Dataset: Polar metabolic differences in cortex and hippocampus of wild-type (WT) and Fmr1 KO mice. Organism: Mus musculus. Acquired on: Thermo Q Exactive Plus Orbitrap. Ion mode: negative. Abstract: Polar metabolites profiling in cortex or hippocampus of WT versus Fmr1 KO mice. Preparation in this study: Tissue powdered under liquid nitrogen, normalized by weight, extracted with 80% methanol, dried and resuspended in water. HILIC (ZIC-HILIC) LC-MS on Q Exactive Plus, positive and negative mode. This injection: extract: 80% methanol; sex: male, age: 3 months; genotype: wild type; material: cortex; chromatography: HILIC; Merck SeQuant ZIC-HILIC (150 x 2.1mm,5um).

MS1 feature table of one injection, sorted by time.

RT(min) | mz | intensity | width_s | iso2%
9.99 | 259.012 | 3.2e4 | 20 | -
9.99 | 376.836 | 3.2e4 | 16 | -
9.99 | 338.989 | 1.1e5 | 13 | -
10.01 | 297.153 | 1.3e5 | 20 | -
10.01 | 237.902 | 8.4e4 | 12 | -
10.01 | 256.910 | 7.6e4 | 10 | -
10.01 | 296.978 | 7.0e4 | 13 | -
10.01 | 74.992 | 6.6e4 | 9 | -
10.01 | 124.039 | 4.9e4 | 14 | -
10.01 | 315.958 | 4.7e4 | 9 | -
10.01 | 154.061 | 3.5e4 | 13 | -
10.01 | 652.047 | 2.3e5 | 23 | -
10.01 | 299.015 | 1.8e5 | 17 | -
10.01 | 507.993 | 1.5e5 | 23 | -
10.01 | 394.846 | 1.0e5 | 9 | -
10.01 | 337.078 | 9.8e4 | 15 | -
10.01 | 314.065 | 6.0e4 | 17 | -
10.01 | 459.032 | 3.5e4 | 11 | -
10.03 | 80.964 | 9.0e4 | 58 | -
10.03 | 387.010 | 8.2e4 | 14 | -
10.03 | 308.924 | 8.1e4 | 7 | -
10.03 | 225.061 | 7.9e4 | 17 | -
10.03 | 205.052 | 5.9e4 | 19 | -
10.03 | 171.006 | 4.8e4 | 17 | -
10.03 | 193.035 | 4.7e4 | 20 | -
10.03 | 256.917 | 4.5e4 | 11 | -
10.03 | 708.022 | 4.2e4 | 7 | -
10.03 | 500.972 | 3.7e4 | 9 | -
10.03 | 273.004 | 3.0e4 | 14 | -
10.04 | 329.022 | 1.7e5 | 16 | -
10.04 | 417.021 | 7.6e4 | 13 | -
10.04 | 263.976 | 3.9e4 | 8 | -
10.04 | 506.027 | 3.1e4 | 19 | -
10.06 | 107.035 | 2.9e5 | 4 | -
10.06 | 96.959 | 2.0e5 | 19 | -
10.06 | 339.200 | 1.7e5 | 20 | -
10.06 | 316.954 | 1.6e5 | 10 | -
10.06 | 96.008 | 1.5e5 | 6 | -
10.06 | 255.913 | 1.0e5 | 14 | -
10.06 | 179.047 | 9.4e4 | 9 | -
10.06 | 283.030 | 8.6e4 | 13 | -
10.06 | 326.935 | 8.0e4 | 11 | -
10.06 | 108.019 | 7.9e4 | 6 | -
10.06 | 219.036 | 7.5e4 | 19 | -
10.06 | 97.028 | 6.6e4 | 13 | -
10.06 | 290.037 | 6.3e4 | 11 | -
10.06 | 177.040 | 6.0e4 | 16 | -
10.06 | 320.047 | 5.8e4 | 13 | -
10.06 | 397.080 | 5.7e4 | 13 | -
10.06 | 238.899 | 5.3e4 | 12 | -
10.06 | 112.039 | 4.9e4 | 11 | -
10.06 | 211.001 | 4.5e4 | 21 | -
10.06 | 542.928 | 4.5e4 | 13 | -
10.06 | 225.984 | 3.6e4 | 13 | -
10.06 | 377.013 | 3.1e4 | 9 | -
10.06 | 314.880 | 2.6e5 | 14 | -
10.06 | 609.088 | 3.5e4 | 13 | -
10.06 | 330.050 | 3.1e4 | 11 | -
10.08 | 285.019 | 2.6e5 | 10 | -
10.08 | 263.475 | 1.5e5 | 21 | -
10.08 | 141.018 | 1.5e5 | 19 | -
10.08 | 296.870 | 1.4e5 | 10 | -
10.08 | 99.007 | 1.2e5 | 24 | -
10.08 | 398.956 | 9.7e4 | 11 | -
10.08 | 175.946 | 7.7e4 | 14 | -
10.08 | 284.023 | 7.5e4 | 9 | -
10.08 | 362.996 | 6.8e4 | 11 | -
10.08 | 312.464 | 6.6e4 | 5 | -
10.08 | 226.996 | 6.2e4 | 13 | -
10.08 | 379.069 | 5.6e4 | 14 | -
10.08 | 361.008 | 3.3e4 | 13 | -
10.08 | 346.948 | 3.2e4 | 9 | -
10.08 | 399.041 | 3.1e4 | 9 | -
10.08 | 196.894 | 3.0e4 | 6 | -
10.09 | 323.029 | 2.3e5 | 19 | -
10.09 | 394.068 | 2.3e5 | 13 | -
10.09 | 359.120 | 1.5e5 | 10 | -
10.09 | 562.144 | 7.9e4 | 5 | -
10.09 | 308.978 | 6.4e4 | 13 | -
10.09 | 545.968 | 3.8e4 | 20 | -
10.09 | 435.055 | 3.5e4 | 16 | -
10.09 | 315.880 | 3.2e4 | 14 | -
10.11 | 96.008 | 2.8e5 | 4 | -
10.11 | 189.051 | 1.8e5 | 19 | -
10.11 | 201.037 | 1.7e5 | 17 | -
10.11 | 279.567 | 1.7e5 | 17 | -
10.11 | 300.979 | 1.1e5 | 13 | -
10.11 | 159.029 | 7.7e4 | 16 | -
10.11 | 156.935 | 7.2e4 | 10 | -
10.11 | 113.023 | 6.3e4 | 27 | -
10.11 | 135.044 | 4.8e4 | 62 | -
10.11 | 369.977 | 4.6e4 | 11 | -
10.11 | 246.968 | 3.2e4 | 6 | -
10.11 | 374.847 | 3.0e4 | 10 | -
10.11 | 234.913 | 1.9e5 | 14 | -
10.11 | 503.092 | 1.6e5 | 11 | -
10.11 | 349.054 | 6.6e4 | 11 | -
10.11 | 623.134 | 4.9e4 | 11 | -
10.11 | 366.109 | 4.5e4 | 11 | -
10.11 | 221.012 | 3.3e4 | 13 | -
10.13 | 357.071 | 2.2e5 | 16 | -
10.13 | 367.105 | 1.7e5 | 10 | -
10.13 | 325.520 | 1.5e5 | 20 | -
10.13 | 252.924 | 1.2e5 | 10 | -
10.13 | 587.030 | 7.9e4 | 15 | -
10.13 | 235.013 | 7.5e4 | 13 | -
10.13 | 444.091 | 6.9e4 | 14 | -
10.13 | 282.522 | 6.5e4 | 10 | -
10.13 | 593.124 | 6.2e4 | 9 | -
10.13 | 643.026 | 6.1e4 | 10 | -
10.13 | 480.972 | 6.0e4 | 11 | -
10.13 | 533.103 | 5.4e4 | 13 | -
10.13 | 653.050 | 4.0e4 | 20 | -
10.13 | 285.086 | 3.9e4 | 4 | -
10.13 | 220.146 | 3.3e4 | 20 | -
10.13 | 317.099 | 1.1e5 | 17 | -
10.13 | 312.891 | 4.3e4 | 13 | -
10.13 | 384.984 | 3.1e4 | 13 | -
10.15 | 75.007 | 1.6e5 | 32 | -
10.15 | 540.994 | 7.3e4 | 9 | -
10.15 | 465.150 | 4.7e4 | 15 | -
10.15 | 359.032 | 4.0e4 | 10 | -
10.15 | 522.042 | 3.1e4 | 19 | -
10.15 | 97.149 | 3.0e4 | 14 | -
10.16 | 303.069 | 1.4e5 | 26 | -
10.16 | 373.035 | 1.1e5 | 10 | -
10.16 | 390.955 | 7.6e4 | 14 | -
10.16 | 323.079 | 5.8e4 | 17 | -
10.16 | 502.984 | 4.0e4 | 29 | -
10.16 | 644.295 | 3.8e4 | 29 | -
10.18 | 282.020 | 2.0e5 | 16 | -
10.18 | 152.985 | 1.2e5 | 23 | -
10.18 | 286.070 | 8.0e4 | 25 | -
10.18 | 345.040 | 7.3e4 | 21 | -
10.18 | 214.035 | 7.3e4 | 17 | -
10.18 | 182.045 | 6.4e4 | 24 | -
10.18 | 372.039 | 4.1e4 | 6 | -
10.18 | 103.058 | 4.0e4 | 10 | -
10.18 | 668.148 | 3.4e4 | 11 | -
10.18 | 354.984 | 3.3e4 | 18 | -
10.18 | 220.178 | 3.2e4 | 17 | -
10.18 | 94.029 | 3.2e4 | 9 | -
10.18 | 483.013 | 3.1e4 | 9 | -
10.18 | 241.083 | 8.6e4 | 26 | -
10.18 | 289.116 | 8.4e4 | 14 | -
10.18 | 328.937 | 7.6e4 | 21 | -
10.18 | 422.088 | 3.8e4 | 22 | -
10.20 | 461.028 | 2.9e5 | 24 | -
10.20 | 742.070 | 2.6e5 | 20 | -
10.20 | 357.000 | 2.2e5 | 62 | -
10.20 | 536.069 | 1.9e5 | 18 | -
10.20 | 460.028 | 1.8e5 | 20 | -
10.20 | 170.996 | 1.5e5 | 85 | -
10.20 | 576.091 | 1.2e5 | 12 | -
10.20 | 325.072 | 1.2e5 | 13 | -
10.20 | 620.021 | 9.3e4 | 20 | -
10.20 | 685.007 | 5.3e4 | 17 | -
10.20 | 75.771 | 5.3e4 | 26 | -
10.20 | 194.996 | 5.0e4 | 20 | -
10.20 | 539.005 | 3.7e4 | 11 | -
10.20 | 126.055 | 3.7e4 | 16 | -
10.20 | 103.039 | 3.3e4 | 17 | -
10.20 | 314.019 | 3.3e4 | 14 | -
10.21 | 226.035 | 1.4e5 | 24 | -
10.21 | 262.963 | 9.9e4 | 19 | -
10.21 | 643.291 | 9.3e4 | 27 | -
10.21 | 309.506 | 8.4e4 | 19 | -
10.21 | 579.988 | 6.6e4 | 13 | -
10.21 | 423.023 | 4.6e4 | 20 | -
10.22 | 425.006 | 1.3e5 | 24 | -
10.22 | 105.018 | 3.8e4 | 32 | -
10.22 | 164.115 | 3.6e4 | 44 | -
10.22 | 100.039 | 3.5e4 | 13 | -
10.22 | 88.987 | 3.0e4 | 11 | -
10.23 | 615.260 | 2.1e5 | 29 | -
10.23 | 393.008 | 1.1e5 | 20 | -
10.23 | 400.994 | 4.7e4 | 13 | -
10.23 | 285.094 | 3.1e4 | 7 | -
10.25 | 101.060 | 1.1e5 | 392 | -
10.25 | 444.019 | 1.0e5 | 27 | -
10.25 | 601.245 | 9.2e4 | 27 | -
10.25 | 156.066 | 4.4e4 | 32 | -
10.25 | 482.010 | 1.4e5 | 21 | -
10.25 | 519.994 | 6.8e4 | 16 | -
10.25 | 467.044 | 3.5e4 | 17 | -
10.27 | 629.275 | 2.0e5 | 29 | -
10.27 | 666.142 | 1.9e5 | 19 | -
10.27 | 282.085 | 1.4e5 | 20 | -
10.27 | 107.035 | 1.2e5 | 6 | -
10.28 | 440.028 | 8.5e4 | 20 | -
10.28 | 306.908 | 7.0e4 | 35 | -
10.30 | 481.051 | 1.6e5 | 20 | -
10.30 | 725.110 | 1.5e5 | 14 | -
10.30 | 380.015 | 1.4e5 | 30 | -
10.30 | 182.996 | 1.3e5 | 22 | -
10.30 | 747.092 | 3.3e4 | 7 | -
10.30 | 384.033 | 1.6e5 | 20 | -
10.30 | 425.081 | 6.2e4 | 22 | -
10.30 | 288.081 | 3.0e4 | 24 | -
10.32 | 364.056 | 2.0e5 | 19 | -
